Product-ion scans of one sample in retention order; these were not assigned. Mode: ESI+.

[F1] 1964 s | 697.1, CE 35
m/z | Abundance
---: | ---:
353.0 | 13
345.0 | 100
330.0 | 15
260.1 | 9

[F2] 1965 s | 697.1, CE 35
m/z | Abundance
---: | ---:
353.0 | 12
345.1 | 100
330.0 | 16
260.1 | 10

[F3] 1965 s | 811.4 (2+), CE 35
m/z | Abundance
---: | ---:
1222.5 | 14
1221.5 | 7
1165.5 | 24
1164.4 | 16
1066.4 | 10
793.1 | 9
788.3 | 21
737.4 | 28
736.6 | 100
722.6 | 20
681.0 | 20
680.1 | 67
666.4 | 26
665.7 | 12

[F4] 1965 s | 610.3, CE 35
m/z | Abundance
---: | ---:
578.2 | 9
577.2 | 21
449.2 | 24
448.2 | 98
436.1 | 12
398.3 | 23
397.2 | 100
368.1 | 9
366.2 | 5
365.2 | 17
236.2 | 10
195.1 | 17

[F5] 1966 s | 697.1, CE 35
m/z | Abundance
---: | ---:
353.1 | 13
345.0 | 100
330.0 | 14
260.0 | 9

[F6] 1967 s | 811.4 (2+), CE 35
m/z | Abundance
---: | ---:
1222.5 | 10
1221.5 | 9
1165.4 | 17
1164.5 | 20
1065.3 | 8
793.4 | 11
788.1 | 19
737.4 | 24
736.6 | 100
727.9 | 9
722.6 | 16
680.9 | 17
680.1 | 74
666.2 | 21

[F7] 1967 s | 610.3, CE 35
m/z | Abundance
---: | ---:
578.3 | 9
577.2 | 24
449.2 | 23
448.2 | 98
436.2 | 11
398.3 | 27
397.2 | 100
368.2 | 10
366.2 | 6
365.2 | 14
236.1 | 9
195.1 | 18

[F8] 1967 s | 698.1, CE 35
m/z | Abundance
---: | ---:
353.0 | 14
346.0 | 22
345.0 | 100
330.1 | 15
260.0 | 10

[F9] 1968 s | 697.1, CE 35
m/z | Abundance
---: | ---:
353.0 | 13
345.0 | 100
330.0 | 15
260.1 | 9

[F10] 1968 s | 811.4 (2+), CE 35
m/z | Abundance
---: | ---:
1222.4 | 9
1221.4 | 7
1165.4 | 16
1164.5 | 17
1065.3 | 7
793.1 | 6
788.8 | 6
788.0 | 13
737.5 | 15
736.5 | 100
722.6 | 17
680.5 | 44
679.8 | 38
666.1 | 23

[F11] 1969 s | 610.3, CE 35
m/z | Abundance
---: | ---:
578.3 | 7
577.3 | 24
449.1 | 24
448.2 | 100
436.1 | 13
398.3 | 20
397.2 | 99
368.2 | 12
366.3 | 5
365.2 | 14
236.3 | 9
195.2 | 18

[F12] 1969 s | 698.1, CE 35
m/z | Abundance
---: | ---:
353.0 | 14
346.1 | 26
345.1 | 100
330.0 | 13
260.1 | 10

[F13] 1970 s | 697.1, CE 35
m/z | Abundance
---: | ---:
353.1 | 12
345.0 | 100
330.1 | 13
260.1 | 9

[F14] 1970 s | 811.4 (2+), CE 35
m/z | Abundance
---: | ---:
1222.5 | 6
1221.4 | 10
1166.4 | 6
1165.5 | 14
1164.5 | 19
1065.4 | 8
793.1 | 6
788.1 | 14
737.4 | 14
736.6 | 100
722.6 | 16
680.5 | 38
679.8 | 38
666.1 | 22

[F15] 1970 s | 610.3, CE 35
m/z | Abundance
---: | ---:
578.3 | 11
577.2 | 22
449.2 | 24
448.2 | 98
436.1 | 12
398.3 | 28
397.2 | 100
368.2 | 11
366.3 | 6
365.2 | 13
236.1 | 8
195.1 | 16

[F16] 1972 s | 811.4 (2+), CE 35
m/z | Abundance
---: | ---:
1222.6 | 8
1221.5 | 8
1165.5 | 12
1164.4 | 19
1066.4 | 7
1065.3 | 8
788.1 | 15
737.4 | 14
736.6 | 100
722.7 | 16
681.0 | 12
680.1 | 59
666.5 | 17
665.7 | 9

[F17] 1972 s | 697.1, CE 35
m/z | Abundance
---: | ---:
353.0 | 13
345.1 | 100
330.0 | 14
260.1 | 9

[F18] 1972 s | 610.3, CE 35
m/z | Abundance
---: | ---:
578.2 | 8
577.2 | 22
449.3 | 20
448.2 | 100
436.1 | 13
398.2 | 23
397.2 | 93
368.2 | 12
366.2 | 5
365.2 | 11
236.2 | 9
195.1 | 18

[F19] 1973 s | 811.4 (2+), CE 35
m/z | Abundance
---: | ---:
1222.5 | 10
1221.5 | 9
1165.5 | 17
1164.5 | 18
1066.4 | 9
1065.4 | 9
788.1 | 16
737.4 | 14
736.6 | 100
727.7 | 6
722.7 | 21
681.0 | 14
680.1 | 66
666.1 | 23

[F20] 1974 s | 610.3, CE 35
m/z | Abundance
---: | ---:
578.3 | 9
577.2 | 22
449.1 | 25
448.2 | 100
436.1 | 15
398.2 | 23
397.2 | 92
368.1 | 12
366.2 | 5
365.2 | 13
236.1 | 10
195.1 | 17

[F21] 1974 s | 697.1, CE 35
m/z | Abundance
---: | ---:
353.1 | 13
345.0 | 100
330.1 | 16
260.1 | 10

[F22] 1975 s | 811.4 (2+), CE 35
m/z | Abundance
---: | ---:
1222.5 | 12
1221.5 | 9
1166.5 | 7
1165.5 | 21
1164.4 | 16
1065.4 | 9
793.4 | 9
788.1 | 12
737.4 | 30
736.6 | 100
723.0 | 14
681.0 | 16
680.1 | 63
666.1 | 27

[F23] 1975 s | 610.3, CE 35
m/z | Abundance
---: | ---:
578.3 | 8
577.2 | 23
449.2 | 24
448.2 | 96
436.2 | 12
398.2 | 23
397.2 | 100
368.2 | 11
366.2 | 5
365.3 | 14
236.1 | 8
195.1 | 18

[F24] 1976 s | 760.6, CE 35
m/z | Abundance
---: | ---:
742.3 | 11
728.2 | 18
716.5 | 15
612.8 | 23
608.4 | 9
579.8 | 19
578.5 | 9
513.2 | 15
504.3 | 100
496.3 | 77
479.4 | 15
478.2 | 38
428.2 | 10
417.8 | 9

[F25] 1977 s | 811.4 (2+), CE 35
m/z | Abundance
---: | ---:
1222.5 | 10
1221.5 | 10
1165.5 | 14
1164.5 | 18
1066.4 | 6
1065.4 | 9
788.1 | 13
737.5 | 15
736.6 | 100
728.0 | 7
722.6 | 14
681.0 | 12
680.1 | 64
666.1 | 21

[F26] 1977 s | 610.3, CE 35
m/z | Abundance
---: | ---:
592.3 | 4
578.2 | 14
577.2 | 22
449.3 | 28
448.2 | 99
436.0 | 14
434.2 | 4
398.2 | 31
397.2 | 100
368.2 | 11
366.4 | 6
365.2 | 12
236.2 | 10
195.1 | 17

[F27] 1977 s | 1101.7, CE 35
m/z | Abundance
---: | ---:
1083.6 | 23
1043.2 | 21
970.5 | 5
892.4 | 5
891.4 | 5
665.3 | 100
647.2 | 26
607.2 | 11
504.2 | 6
486.2 | 7
485.3 | 15
391.2 | 4
339.2 | 5

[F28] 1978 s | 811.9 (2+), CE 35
m/z | Abundance
---: | ---:
1222.5 | 15
1166.5 | 12
1165.5 | 25
1164.5 | 9
1066.5 | 9
788.6 | 25
737.5 | 45
736.8 | 100
728.4 | 8
723.0 | 24
680.9 | 39
680.2 | 61
666.6 | 22
666.0 | 11

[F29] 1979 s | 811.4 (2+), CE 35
m/z | Abundance
---: | ---:
1222.5 | 7
1221.5 | 12
1165.5 | 17
1164.5 | 17
1065.4 | 9
793.6 | 12
788.1 | 16
737.5 | 19
736.6 | 100
727.9 | 8
722.6 | 18
680.8 | 15
680.0 | 70
666.1 | 21

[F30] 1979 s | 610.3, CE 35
m/z | Abundance
---: | ---:
578.3 | 8
577.2 | 23
449.3 | 21
448.2 | 100
436.2 | 12
398.2 | 21
397.3 | 96
368.2 | 11
366.2 | 4
365.2 | 15
236.2 | 8
195.1 | 17

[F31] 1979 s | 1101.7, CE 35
m/z | Abundance
---: | ---:
1083.6 | 21
1043.3 | 20
892.2 | 5
891.3 | 4
665.3 | 100
647.3 | 28
607.2 | 12
504.2 | 4
486.2 | 9
485.3 | 12
339.2 | 6

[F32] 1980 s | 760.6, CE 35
m/z | Abundance
---: | ---:
728.5 | 18
724.1 | 10
713.8 | 9
705.4 | 31
648.6 | 12
575.5 | 100
522.1 | 15
504.2 | 48
499.3 | 17
496.1 | 49
493.4 | 12
478.4 | 93
471.4 | 12
221.3 | 30

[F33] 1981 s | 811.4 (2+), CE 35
m/z | Abundance
---: | ---:
1222.5 | 8
1221.5 | 8
1165.5 | 17
1164.5 | 18
1065.4 | 10
793.2 | 7
788.1 | 18
737.5 | 18
736.6 | 100
727.8 | 8
722.6 | 17
681.0 | 12
680.1 | 69
666.1 | 20

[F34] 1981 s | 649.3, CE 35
m/z | Abundance
---: | ---:
631.1 | 36
619.5 | 30
522.2 | 100
517.0 | 23
475.1 | 75
462.2 | 29
434.9 | 57
433.5 | 30
362.3 | 57
345.1 | 62
321.4 | 54
317.1 | 54
226.9 | 32

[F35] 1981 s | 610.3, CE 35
m/z | Abundance
---: | ---:
578.3 | 10
577.2 | 26
449.2 | 24
448.2 | 100
436.1 | 14
398.3 | 24
397.2 | 99
368.2 | 12
366.2 | 5
365.2 | 15
236.2 | 10
195.1 | 19

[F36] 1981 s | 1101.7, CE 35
m/z | Abundance
---: | ---:
1083.5 | 22
1043.4 | 20
988.5 | 5
892.4 | 6
891.3 | 6
665.2 | 100
647.3 | 30
632.2 | 4
607.3 | 10
514.3 | 4
504.1 | 5
486.3 | 8
485.3 | 12
339.2 | 4

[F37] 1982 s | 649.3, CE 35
m/z | Abundance
---: | ---:
614.0 | 21
536.1 | 100
497.3 | 24
395.5 | 67
298.3 | 54

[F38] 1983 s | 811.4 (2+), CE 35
m/z | Abundance
---: | ---:
1222.5 | 9
1221.4 | 10
1165.5 | 14
1164.4 | 19
1066.4 | 7
1065.5 | 10
793.1 | 8
788.1 | 18
737.5 | 21
736.6 | 100
722.6 | 19
681.0 | 15
680.1 | 69
666.1 | 29

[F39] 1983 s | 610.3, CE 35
m/z | Abundance
---: | ---:
578.2 | 9
577.2 | 23
449.2 | 23
448.2 | 100
436.2 | 10
398.2 | 23
397.2 | 100
368.2 | 10
366.3 | 5
365.2 | 13
236.2 | 9
195.2 | 18

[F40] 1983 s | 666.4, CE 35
m/z | Abundance
---: | ---:
648.6 | 100
631.2 | 86
608.3 | 18
594.8 | 87
515.3 | 18
504.5 | 31
487.2 | 69
486.4 | 75
476.3 | 49
469.3 | 83
339.2 | 53
329.9 | 42
325.1 | 53
229.3 | 32

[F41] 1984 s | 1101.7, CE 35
m/z | Abundance
---: | ---:
1083.5 | 21
1043.4 | 15
970.4 | 4
892.4 | 5
891.4 | 6
665.2 | 100
647.2 | 25
607.2 | 11
504.3 | 5
486.2 | 9
485.3 | 14
339.2 | 4

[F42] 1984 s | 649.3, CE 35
m/z | Abundance
---: | ---:
630.5 | 52
621.3 | 95
618.2 | 69
616.4 | 100
595.5 | 51
557.2 | 28
532.8 | 16
466.2 | 56
390.2 | 26
371.4 | 51
355.5 | 30
273.3 | 58

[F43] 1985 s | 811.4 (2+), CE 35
m/z | Abundance
---: | ---:
1222.5 | 9
1221.5 | 10
1165.4 | 18
1164.5 | 17
1065.4 | 8
793.1 | 9
788.0 | 17
737.4 | 19
736.6 | 100
723.0 | 12
722.3 | 7
681.0 | 10
680.1 | 65
666.1 | 21

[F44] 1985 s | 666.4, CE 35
m/z | Abundance
---: | ---:
648.0 | 73
631.3 | 21
608.5 | 43
553.3 | 32
535.0 | 20
525.4 | 38
487.2 | 28
469.2 | 100
356.8 | 26
344.4 | 39
340.5 | 28
325.3 | 27
307.4 | 20
210.0 | 28

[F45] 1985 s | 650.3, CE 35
m/z | Abundance
---: | ---:
633.2 | 37
614.5 | 9
605.2 | 38
576.1 | 13
540.2 | 10
503.8 | 16
487.3 | 20
473.4 | 100
408.1 | 14
345.0 | 10
319.1 | 10
291.1 | 10
184.4 | 45

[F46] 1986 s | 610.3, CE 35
m/z | Abundance
---: | ---:
578.3 | 8
577.2 | 23
449.2 | 21
448.2 | 95
436.1 | 12
398.2 | 24
397.2 | 100
368.1 | 11
366.2 | 4
365.2 | 13
236.1 | 9
195.1 | 16

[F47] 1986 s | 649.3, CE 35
m/z | Abundance
---: | ---:
600.1 | 23
551.2 | 100
535.3 | 58
493.5 | 89
187.6 | 76

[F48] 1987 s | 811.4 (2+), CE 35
m/z | Abundance
---: | ---:
1222.5 | 10
1221.5 | 10
1165.5 | 13
1164.4 | 18
1065.4 | 11
793.5 | 10
788.3 | 17
737.3 | 20
736.6 | 100
723.1 | 14
722.4 | 11
681.0 | 11
680.0 | 68
666.1 | 20

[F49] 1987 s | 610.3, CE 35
m/z | Abundance
---: | ---:
578.3 | 9
577.2 | 25
449.2 | 25
448.1 | 100
436.1 | 16
398.2 | 27
397.2 | 100
368.3 | 10
366.2 | 5
365.2 | 14
236.1 | 9
224.1 | 4
195.1 | 19

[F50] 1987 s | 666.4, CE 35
m/z | Abundance
---: | ---:
648.3 | 37
633.7 | 18
631.1 | 40
533.4 | 13
504.9 | 15
504.2 | 16
486.4 | 19
469.3 | 100
436.3 | 12
344.8 | 13
339.6 | 22
325.0 | 40
307.2 | 13
210.0 | 12

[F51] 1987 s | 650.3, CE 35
m/z | Abundance
---: | ---:
633.8 | 27
632.6 | 21
619.6 | 8
614.3 | 4
550.1 | 13
488.3 | 8
478.4 | 10
439.1 | 11
371.2 | 5
299.3 | 10
298.5 | 28
295.2 | 6
243.3 | 15
184.1 | 100

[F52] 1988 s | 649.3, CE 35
m/z | Abundance
---: | ---:
631.4 | 62
621.3 | 81
575.3 | 40
571.5 | 62
567.4 | 27
428.3 | 27
407.6 | 100
379.1 | 52
376.3 | 74
329.1 | 47
295.5 | 55
293.3 | 62

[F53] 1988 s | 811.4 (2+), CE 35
m/z | Abundance
---: | ---:
1222.6 | 10
1221.5 | 10
1165.4 | 16
1164.4 | 23
1066.4 | 8
1065.4 | 10
793.0 | 9
788.1 | 18
737.4 | 25
736.5 | 100
722.7 | 23
680.4 | 46
679.8 | 37
666.1 | 25

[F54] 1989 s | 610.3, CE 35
m/z | Abundance
---: | ---:
578.3 | 9
577.2 | 22
449.2 | 19
448.2 | 100
436.0 | 12
398.3 | 23
397.2 | 94
368.2 | 10
366.2 | 5
365.2 | 13
236.2 | 9
195.1 | 17

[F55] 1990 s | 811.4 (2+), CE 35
m/z | Abundance
---: | ---:
1221.5 | 12
1165.5 | 15
1164.4 | 20
1065.4 | 10
793.1 | 10
788.1 | 17
737.4 | 16
736.5 | 100
723.0 | 11
722.3 | 10
681.0 | 14
680.0 | 67
666.5 | 15
665.8 | 14

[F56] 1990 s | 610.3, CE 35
m/z | Abundance
---: | ---:
578.2 | 10
577.2 | 23
449.2 | 23
448.2 | 100
436.2 | 14
398.2 | 25
397.2 | 100
368.2 | 10
366.2 | 5
365.2 | 13
236.2 | 10
195.1 | 19

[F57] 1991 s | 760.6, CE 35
m/z | Abundance
---: | ---:
743.3 | 18
741.9 | 15
700.8 | 29
646.1 | 30
577.3 | 18
524.9 | 15
504.3 | 100
503.3 | 17
498.5 | 15
496.3 | 60
478.2 | 77
454.9 | 18
417.1 | 16
282.1 | 19

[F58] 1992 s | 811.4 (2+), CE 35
m/z | Abundance
---: | ---:
1221.4 | 10
1165.5 | 16
1164.5 | 20
1065.4 | 8
793.6 | 8
788.5 | 10
787.8 | 8
737.4 | 19
736.6 | 100
723.1 | 14
722.3 | 10
681.0 | 13
680.1 | 72
666.1 | 22

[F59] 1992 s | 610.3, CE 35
m/z | Abundance
---: | ---:
578.3 | 9
577.2 | 23
449.2 | 23
448.2 | 100
436.1 | 13
398.2 | 23
397.2 | 97
368.1 | 10
366.2 | 4
365.2 | 14
236.2 | 10
195.1 | 18
174.2 | 4

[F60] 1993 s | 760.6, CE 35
m/z | Abundance
---: | ---:
743.2 | 19
742.4 | 19
710.2 | 7
694.9 | 14
575.6 | 9
514.8 | 30
506.1 | 33
504.5 | 100
496.3 | 16
476.2 | 8
342.8 | 10
283.2 | 7
282.3 | 8
265.4 | 9

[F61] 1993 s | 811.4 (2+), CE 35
m/z | Abundance
---: | ---:
1222.4 | 9
1221.5 | 10
1165.5 | 23
1164.4 | 19
1066.4 | 9
1065.4 | 9
793.1 | 10
788.1 | 16
737.0 | 100
736.2 | 44
722.6 | 19
680.9 | 15
680.1 | 86
666.1 | 23

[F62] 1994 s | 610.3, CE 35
m/z | Abundance
---: | ---:
578.3 | 8
577.2 | 23
449.2 | 23
448.2 | 100
436.1 | 13
398.2 | 23
397.2 | 93
368.2 | 11
366.2 | 4
365.3 | 13
236.1 | 8
195.1 | 17

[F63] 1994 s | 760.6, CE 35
m/z | Abundance
---: | ---:
742.7 | 39
725.6 | 36
673.7 | 35
619.6 | 46
541.4 | 29
514.8 | 43
504.9 | 33
504.2 | 66
496.4 | 100
478.4 | 33
476.4 | 33
415.2 | 27
332.0 | 27
239.4 | 27

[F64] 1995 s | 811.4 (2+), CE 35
m/z | Abundance
---: | ---:
1222.5 | 8
1221.5 | 10
1165.5 | 14
1164.5 | 19
1065.3 | 8
788.5 | 9
787.8 | 7
737.4 | 16
736.6 | 100
722.6 | 18
680.9 | 13
680.0 | 67
666.4 | 17
665.8 | 14

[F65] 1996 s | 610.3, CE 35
m/z | Abundance
---: | ---:
578.3 | 9
577.3 | 24
449.3 | 26
448.2 | 100
436.1 | 12
398.3 | 24
397.2 | 94
368.2 | 10
366.3 | 5
365.2 | 13
236.2 | 8
195.1 | 18

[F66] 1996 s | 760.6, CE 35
m/z | Abundance
---: | ---:
724.3 | 20
688.8 | 19
614.1 | 19
575.4 | 47
573.8 | 29
524.7 | 23
522.6 | 25
504.7 | 42
497.7 | 23
496.4 | 100
478.5 | 32
426.4 | 25
380.9 | 23
240.3 | 61

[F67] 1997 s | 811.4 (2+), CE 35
m/z | Abundance
---: | ---:
1222.5 | 13
1221.5 | 11
1166.4 | 7
1165.5 | 21
1164.5 | 21
1066.5 | 8
793.1 | 7
788.2 | 15
737.4 | 27
736.6 | 100
723.0 | 17
680.9 | 19
680.1 | 80
666.2 | 25

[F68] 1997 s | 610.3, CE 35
m/z | Abundance
---: | ---:
578.3 | 10
577.2 | 24
449.2 | 24
448.2 | 96
436.2 | 12
398.3 | 26
397.2 | 100
368.2 | 12
366.2 | 4
365.3 | 14
236.2 | 9
195.1 | 19

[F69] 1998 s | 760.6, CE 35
m/z | Abundance
---: | ---:
619.0 | 18
575.6 | 28
522.1 | 20
504.0 | 21
496.4 | 100
494.3 | 38
478.6 | 50
476.2 | 14
445.6 | 14
342.9 | 13
341.8 | 24
298.8 | 15
282.9 | 14
281.3 | 26

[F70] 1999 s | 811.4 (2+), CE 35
m/z | Abundance
---: | ---:
1222.5 | 8
1221.4 | 9
1165.4 | 14
1164.5 | 17
1065.4 | 9
788.4 | 11
737.4 | 16
736.6 | 100
727.7 | 7
722.6 | 21
681.0 | 15
680.1 | 70
666.4 | 15
665.7 | 10

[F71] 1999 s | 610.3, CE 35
m/z | Abundance
---: | ---:
578.3 | 8
577.2 | 25
449.3 | 22
448.2 | 100
436.1 | 14
398.3 | 23
397.2 | 100
368.2 | 11
366.2 | 4
365.2 | 13
236.1 | 10
195.1 | 18

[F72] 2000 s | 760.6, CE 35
m/z | Abundance
---: | ---:
702.4 | 20
611.2 | 9
598.3 | 9
587.6 | 8
575.4 | 52
550.3 | 8
522.2 | 18
514.4 | 25
504.3 | 67
496.3 | 100
478.4 | 38
315.0 | 10
283.2 | 27
281.2 | 25

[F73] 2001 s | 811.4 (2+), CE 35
m/z | Abundance
---: | ---:
1222.5 | 12
1221.4 | 14
1165.5 | 22
1164.5 | 23
1065.4 | 11
793.1 | 9
788.1 | 22
737.0 | 100
736.2 | 60
722.6 | 21
680.9 | 18
680.0 | 97
666.5 | 21
665.8 | 15

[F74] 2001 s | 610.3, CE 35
m/z | Abundance
---: | ---:
578.2 | 10
577.2 | 24
449.2 | 24
448.2 | 100
436.1 | 13
398.2 | 23
397.2 | 91
368.2 | 10
366.2 | 4
365.2 | 13
236.1 | 9
195.1 | 16

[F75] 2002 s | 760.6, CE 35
m/z | Abundance
---: | ---:
741.9 | 19
703.2 | 16
684.3 | 20
619.8 | 12
577.4 | 24
575.5 | 16
562.4 | 28
521.9 | 13
504.5 | 100
496.4 | 30
478.3 | 64
359.9 | 27
317.3 | 11
283.2 | 11

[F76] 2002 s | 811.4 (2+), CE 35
m/z | Abundance
---: | ---:
1222.5 | 12
1221.5 | 10
1165.4 | 19
1164.5 | 16
1066.5 | 10
1065.4 | 9
788.5 | 14
736.9 | 100
736.2 | 40
728.1 | 8
722.6 | 21
681.0 | 16
680.1 | 82
666.1 | 26

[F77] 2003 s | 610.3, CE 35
m/z | Abundance
---: | ---:
578.3 | 8
577.3 | 24
449.2 | 21
448.2 | 100
436.1 | 13
398.3 | 23
397.2 | 97
368.3 | 12
366.3 | 6
365.2 | 13
236.2 | 9
195.1 | 17

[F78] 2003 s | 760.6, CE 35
m/z | Abundance
---: | ---:
728.2 | 14
686.3 | 19
636.8 | 36
628.4 | 23
577.4 | 15
575.5 | 18
524.4 | 30
506.3 | 20
504.4 | 83
497.5 | 21
496.4 | 100
478.5 | 60
431.1 | 15
281.1 | 11

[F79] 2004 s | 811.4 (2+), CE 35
m/z | Abundance
---: | ---:
1222.5 | 9
1221.5 | 10
1165.5 | 15
1164.5 | 18
1066.5 | 6
1065.4 | 9
788.2 | 15
737.4 | 22
736.6 | 100
727.7 | 6
722.7 | 15
681.0 | 11
680.1 | 68
666.1 | 25

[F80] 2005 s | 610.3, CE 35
m/z | Abundance
---: | ---:
578.2 | 9
577.2 | 23
449.2 | 21
448.1 | 98
436.1 | 13
398.3 | 20
397.2 | 100
368.2 | 12
366.3 | 5
365.2 | 14
236.1 | 9
195.1 | 18

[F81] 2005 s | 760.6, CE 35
m/z | Abundance
---: | ---:
670.1 | 19
650.5 | 25
617.4 | 18
600.3 | 20
575.2 | 38
549.2 | 40
536.7 | 23
522.1 | 28
504.3 | 100
497.4 | 19
496.4 | 92
488.2 | 28
478.1 | 21
419.3 | 23

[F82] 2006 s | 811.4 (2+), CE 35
m/z | Abundance
---: | ---:
1222.5 | 15
1221.5 | 16
1165.5 | 22
1164.4 | 27
1066.5 | 9
1065.4 | 14
793.5 | 12
788.1 | 19
736.9 | 83
736.3 | 65
722.6 | 29
681.0 | 16
680.0 | 100
666.1 | 33

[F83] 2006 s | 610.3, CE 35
m/z | Abundance
---: | ---:
578.3 | 7
577.2 | 23
449.3 | 20
448.2 | 100
436.1 | 13
398.2 | 21
397.2 | 94
368.2 | 10
366.2 | 5
365.2 | 13
236.2 | 8
195.1 | 16

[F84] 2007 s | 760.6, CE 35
m/z | Abundance
---: | ---:
720.3 | 15
619.4 | 17
577.6 | 26
522.2 | 25
504.3 | 100
502.6 | 22
497.6 | 19
496.3 | 80
478.4 | 26
414.9 | 15
384.3 | 14
341.0 | 22
328.2 | 23
281.3 | 41

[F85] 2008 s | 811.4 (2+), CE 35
m/z | Abundance
---: | ---:
1222.5 | 12
1221.5 | 13
1165.4 | 21
1164.4 | 29
1065.4 | 10
788.1 | 25
737.0 | 89
736.3 | 81
723.0 | 17
722.3 | 13
680.9 | 21
680.0 | 100
666.6 | 20
665.8 | 18

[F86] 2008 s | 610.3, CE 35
m/z | Abundance
---: | ---:
578.2 | 8
577.2 | 24
449.2 | 22
448.2 | 99
436.1 | 14
398.2 | 23
397.2 | 100
368.1 | 11
366.2 | 5
365.3 | 14
236.2 | 10
195.1 | 18
174.1 | 4

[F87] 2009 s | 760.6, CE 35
m/z | Abundance
---: | ---:
742.4 | 34
683.4 | 25
641.4 | 20
628.0 | 50
595.5 | 22
580.1 | 27
575.5 | 57
528.5 | 28
504.3 | 62
503.4 | 51
496.3 | 100
478.6 | 81
437.1 | 26
307.3 | 25

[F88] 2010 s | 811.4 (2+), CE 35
m/z | Abundance
---: | ---:
1222.5 | 9
1221.5 | 10
1165.4 | 17
1164.4 | 19
1065.3 | 10
793.5 | 8
788.5 | 14
737.3 | 24
736.6 | 100
728.0 | 11
722.7 | 20
680.9 | 12
680.1 | 71
666.1 | 26

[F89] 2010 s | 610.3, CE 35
m/z | Abundance
---: | ---:
578.3 | 8
577.2 | 23
449.1 | 22
448.2 | 100
436.2 | 10
398.2 | 21
397.2 | 92
368.2 | 11
366.2 | 4
365.2 | 14
236.2 | 11
195.1 | 15

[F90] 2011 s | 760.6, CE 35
m/z | Abundance
---: | ---:
746.3 | 68
699.8 | 58
577.5 | 24
575.6 | 21
540.1 | 18
522.5 | 61
504.3 | 100
503.4 | 23
496.3 | 80
488.0 | 18
479.5 | 23
478.5 | 84
476.3 | 50
255.3 | 35

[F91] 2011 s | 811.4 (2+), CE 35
m/z | Abundance
---: | ---:
1222.4 | 13
1221.5 | 14
1165.5 | 22
1164.5 | 27
1065.3 | 11
793.1 | 11
788.1 | 21
737.0 | 100
736.2 | 76
722.6 | 24
681.0 | 18
680.1 | 96
666.5 | 22
665.8 | 16

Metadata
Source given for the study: Spinacia oleracea
Instrument: LTQ-FT (Thermo Fisher Scientific)
This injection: organism: Spinacia oleracea; tissue: leaf; treatment: UV cut film
